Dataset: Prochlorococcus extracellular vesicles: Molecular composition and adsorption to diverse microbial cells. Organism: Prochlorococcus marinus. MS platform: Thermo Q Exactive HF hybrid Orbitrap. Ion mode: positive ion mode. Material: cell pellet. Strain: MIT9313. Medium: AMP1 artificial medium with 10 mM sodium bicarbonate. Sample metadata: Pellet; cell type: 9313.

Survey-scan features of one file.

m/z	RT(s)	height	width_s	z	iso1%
86.072	454	3.2e5	303	-	-
150.103	454	2.7e5	65	-	-
179.093	454	2.7e5	297	-	-
164.093	454	2.6e5	71	-	-
123.067	454	2.4e5	74	-	-
186.124	454	2.0e5	72	-	-
157.108	454	1.8e5	65	-	-
309.041	454	1.8e5	53	-	-
178.109	454	1.5e5	81	-	-
191.093	454	1.4e5	107	-	-
123.092	454	1.4e5	82	-	-
164.082	454	1.3e5	63	-	-
205.083	454	1.0e5	18	-	-
157.097	454	1.0e5	73	-	-
213.123	454	9.2e4	35	-	-
211.119	454	8.5e4	58	-	-
114.103	454	8.5e4	55	-	-
94.546	454	8.3e4	67	-	-
183.064	454	7.3e4	7	-	-
209.103	454	7.1e4	59	-	-
218.104	454	7.0e4	57	-	-
183.160	454	6.6e4	24	-	-
210.112	454	6.5e4	59	-	-
115.051	454	6.3e4	268	-	-
214.108	454	6.3e4	11	-	-
194.129	454	5.7e4	140	-	-
136.087	454	6.7e5	74	-	-
114.067	454	5.6e5	302	-	-
126.066	454	4.9e5	303	-	-
137.082	454	4.9e5	63	-	-
223.116	454	4.6e5	86	-	-
154.097	454	4.1e5	98	-	-
531.201	454	3.4e5	55	-	-
142.098	454	3.1e5	59	-	-
224.128	454	2.6e5	79	-	-
176.093	454	2.4e5	58	-	-
99.075	454	2.4e5	129	-	-
140.045	454	2.3e5	8	-	-
100.087	454	2.0e5	40	-	-
134.071	454	2.0e5	58	-	-
188.093	454	1.9e5	232	-	-
99.092	454	1.7e5	60	-	-
113.082	454	1.7e5	275	-	-
227.980	454	1.7e5	22	-	-
193.109	454	1.7e5	83	-	-
202.109	454	1.7e5	62	-	-
179.054	454	1.5e5	43	-	-
161.082	454	1.3e5	60	-	-
127.098	454	1.2e5	81	-	-
82.014	454	1.1e5	31	-	-
184.108	454	1.1e5	90	-	-
129.066	454	1.1e5	293	-	-
155.129	454	1.1e5	57	-	-
151.087	454	1.1e5	277	-	-
108.056	454	9.9e4	24	-	-
125.090	454	9.9e4	49	-	-
168.077	454	9.7e4	275	-	-
153.113	454	8.7e4	57	-	-
126.077	454	8.3e4	28	-	-
173.082	454	7.0e4	111	-	-
124.898	454	6.8e4	14	-	-
300.201	454	5.9e4	7	-	-
181.031	455	2.3e5	40	-	-
95.044	455	1.4e5	36	-	-
244.112	455	1.1e5	7	-	-
330.239	455	9.8e4	13	-	-
199.041	455	9.3e4	36	-	-
113.035	455	8.0e4	10	-	-
204.049	455	7.3e4	9	-	-
200.093	455	7.1e4	66	-	-
183.029	455	6.6e4	32	-	-
275.091	456	2.6e5	63	-	-
166.083	456	1.1e5	12	-	-
204.124	456	8.6e4	59	-	-
182.077	457	1.2e5	6	-	-
118.018	460	5.9e5	8	-	-
299.146	460	3.2e5	5	-	-
118.181	460	2.6e5	4	-	-
158.040	462	2.0e5	8	-	-
342.286	464	3.8e5	15	-	-
177.143	464	2.9e5	17	-	-
118.043	465	6.2e5	21	-	-
565.429	465	3.5e5	17	-	-
351.156	466	3.7e5	9	-	-
118.133	467	5.2e5	22	-	-
118.165	467	4.2e5	7	-	-
117.991	467	3.8e5	23	-	-
200.093	467	3.7e5	7	-	-
315.138	467	1.7e5	20	-	-
485.145	468	2.1e5	7	-	-
224.063	469	4.2e5	17	-	-
181.095	469	3.3e5	18	-	-
118.416	470	5.1e5	12	-	-
102.055	470	4.6e5	25	-	-
224.067	470	4.3e5	10	-	-
118.181	470	3.8e5	16	-	-
246.150	472	1.6e5	12	-	-
374.226	473	6.4e5	10	-	-
392.224	474	4.3e5	8	-	-
585.314	474	1.6e5	5	-	-
